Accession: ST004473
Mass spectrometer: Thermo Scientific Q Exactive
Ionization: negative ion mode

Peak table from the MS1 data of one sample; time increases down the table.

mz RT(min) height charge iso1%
393.302 2.62 1.7e5 - -
97.450 2.62 1.6e5 - -
434.275 2.62 1.4e5 - -
409.254 2.62 1.0e5 - -
156.005 2.62 4.6e4 - -
461.348 2.63 2.4e5 - -
214.108 2.63 2.2e5 - -
493.123 2.63 1.7e5 - -
96.960 2.63 1.5e5 - -
539.252 2.63 1.3e5 - -
121.014 2.63 1.1e5 - -
451.206 2.63 1.1e5 - -
99.926 2.63 1.0e5 - -
100.869 2.63 9.8e4 - -
390.382 2.63 9.4e4 - -
361.479 2.63 8.3e4 - -
476.193 2.63 5.7e4 - -
333.092 2.63 5.0e4 - -
413.197 2.64 3.6e5 1 36
279.124 2.64 1.9e5 - -
267.091 2.64 1.7e5 - -
228.205 2.64 1.6e5 - -
495.121 2.64 1.0e5 - -
512.268 2.64 9.1e4 - -
660.550 2.64 8.9e4 - -
116.921 2.64 8.9e4 - -
110.958 2.64 8.5e4 - -
196.073 2.64 4.8e4 - -
246.008 2.64 4.3e4 - -
256.105 2.64 3.6e4 - -
333.229 2.65 2.4e5 - -
403.270 2.65 1.9e5 - -
114.936 2.65 1.4e5 - -
443.223 2.65 1.3e5 - -
373.046 2.65 1.3e5 - -
224.056 2.65 1.0e5 - -
459.202 2.65 1.0e5 - -
227.087 2.65 9.9e4 - -
132.045 2.65 9.7e4 - -
449.258 2.65 8.8e4 - -
215.015 2.65 8.6e4 - -
361.041 2.65 8.5e4 - -
457.187 2.65 8.2e4 - -
92.051 2.65 8.0e4 - -
118.918 2.65 7.9e4 - -
375.043 2.65 6.8e4 - -
73.029 2.66 4.1e5 - -
421.227 2.66 2.6e5 1 24
293.179 2.66 1.6e5 - -
181.009 2.66 1.2e5 - -
74.024 2.66 1.1e5 - -
162.056 2.66 9.0e4 - -
132.082 2.66 8.6e4 - -
266.078 2.66 8.6e4 - -
120.017 2.66 7.9e4 - -
212.129 2.66 7.5e4 - -
232.979 2.66 7.4e4 - -
155.071 2.66 7.0e4 - -
95.976 2.66 6.8e4 - -
451.170 2.66 6.7e4 - -
510.224 2.66 3.6e4 - -
163.076 2.67 3.1e5 - -
202.051 2.67 3.0e5 - -
489.171 2.67 1.3e5 - -
113.061 2.67 9.7e4 - -
123.902 2.67 9.1e4 - -
84.009 2.67 7.8e4 - -
156.999 2.67 7.5e4 - -
181.992 2.67 7.4e4 - -
133.066 2.67 6.9e4 - -
126.953 2.67 6.4e4 - -
283.192 2.67 6.0e4 - -
455.220 2.67 5.5e4 - -
159.103 2.67 5.5e4 - -
140.919 2.68 2.5e5 - -
98.025 2.68 1.4e5 - -
299.259 2.68 1.4e5 - -
116.934 2.68 1.3e5 - -
145.087 2.68 1.2e5 - -
149.061 2.68 9.6e4 - -
436.291 2.68 8.1e4 - -
227.104 2.68 7.4e4 - -
203.083 2.68 5.5e4 - -
427.287 2.68 5.1e4 - -
127.003 2.68 4.8e4 - -
489.344 2.68 4.7e4 - -
192.067 2.68 4.6e4 - -
445.199 2.69 2.9e5 1 38
114.936 2.69 2.8e5 - -
309.102 2.69 1.3e5 - -
150.002 2.69 1.2e5 - -
487.174 2.69 1.2e5 - -
373.296 2.69 1.0e5 - -
166.015 2.69 9.0e4 - -
183.103 2.69 8.9e4 - -
134.025 2.69 6.9e4 - -
197.020 2.69 6.7e4 - -
713.575 2.69 6.5e4 - -
239.129 2.69 6.3e4 - -
178.051 2.69 5.8e4 - -
160.040 2.69 5.8e4 - -
173.118 2.69 5.0e4 - -
512.223 2.69 5.0e4 - -
208.935 2.70 2.0e5 - -
255.104 2.70 1.5e5 - -
213.150 2.70 1.1e5 - -
80.894 2.70 1.0e5 - -
144.111 2.70 9.7e4 - -
283.114 2.70 8.9e4 - -
448.175 2.70 8.8e4 - -
199.134 2.70 8.1e4 - -
210.932 2.70 7.6e4 - -
114.020 2.70 7.5e4 - -
100.986 2.70 7.3e4 - -
99.045 2.70 7.2e4 - -
132.923 2.70 6.1e4 - -
119.976 2.70 5.9e4 - -
94.951 2.70 5.5e4 - -
313.239 2.70 5.3e4 - -
96.009 2.70 5.1e4 - -
159.066 2.70 5.0e4 - -
213.052 2.70 4.8e4 - -
167.108 2.70 4.7e4 - -
118.005 2.70 4.4e4 - -
211.098 2.70 4.3e4 - -
110.025 2.70 4.1e4 - -
188.952 2.70 3.8e4 - -
154.947 2.71 3.7e5 - -
130.944 2.71 2.1e5 - -
100.934 2.71 9.6e4 - -
74.024 2.71 9.1e4 - -
200.093 2.71 8.4e4 - -
183.005 2.71 8.0e4 - -
149.009 2.71 7.8e4 - -
275.046 2.71 6.5e4 - -
215.093 2.71 5.9e4 - -
685.544 2.71 5.9e4 - -
467.102 2.71 5.3e4 - -
120.045 2.71 4.7e4 - -
200.986 2.71 3.9e4 - -
168.067 2.71 3.9e4 - -
169.123 2.71 3.8e4 - -
197.093 2.71 3.4e4 - -
165.041 2.72 3.8e5 - -
169.098 2.72 2.7e5 - -
225.062 2.72 2.0e5 - -
182.046 2.72 2.0e5 - -
87.009 2.72 1.8e5 - -
131.071 2.72 1.5e5 - -
196.025 2.72 8.5e4 - -
181.018 2.72 6.3e4 - -
165.056 2.72 5.8e4 - -
315.254 2.72 5.4e4 - -
217.042 2.72 5.3e4 - -
148.040 2.72 4.9e4 - -
385.179 2.72 4.6e4 - -
99.009 2.72 4.5e4 - -
173.082 2.72 3.5e4 - -
174.955 2.72 3.5e4 - -
187.098 2.72 1.4e5 - -
137.024 2.72 9.3e4 - -
107.050 2.72 7.0e4 - -
90.028 2.72 5.5e4 - -
87.003 2.72 4.8e4 - -
225.125 2.72 3.9e4 - -
190.051 2.73 4.1e5 1 11
142.917 2.73 3.5e5 - -
140.919 2.73 3.3e5 - -
142.087 2.73 2.2e5 - -
218.046 2.73 2.1e5 - -
130.066 2.73 2.0e5 - -
154.015 2.73 1.6e5 - -
138.056 2.73 7.7e4 - -
91.030 2.73 6.6e4 - -
177.997 2.73 6.4e4 - -
180.030 2.73 5.6e4 - -
105.046 2.73 5.0e4 - -
182.989 2.73 3.9e4 - -
491.359 2.74 4.0e5 1 31
298.943 2.74 3.2e5 - -
151.040 2.74 1.4e5 - -
405.286 2.74 7.3e4 - -
102.056 2.74 4.5e4 - -
461.312 2.75 8.3e4 - -
395.244 2.75 7.4e4 - -
95.010 2.75 6.3e4 - -
101.981 2.75 4.3e4 - -
157.051 2.75 4.1e4 - -
254.961 2.75 4.0e4 - -
112.986 2.76 2.7e5 - -
194.940 2.76 4.0e4 - -
185.118 2.77 7.7e4 - -
108.022 2.77 5.9e4 - -
136.048 2.77 5.8e4 - -
466.302 2.77 5.1e4 - -
217.062 2.78 1.2e5 - -
195.033 2.78 8.8e4 - -
74.024 2.78 7.5e4 - -
158.127 2.78 6.6e4 - -
189.067 2.78 3.6e4 - -
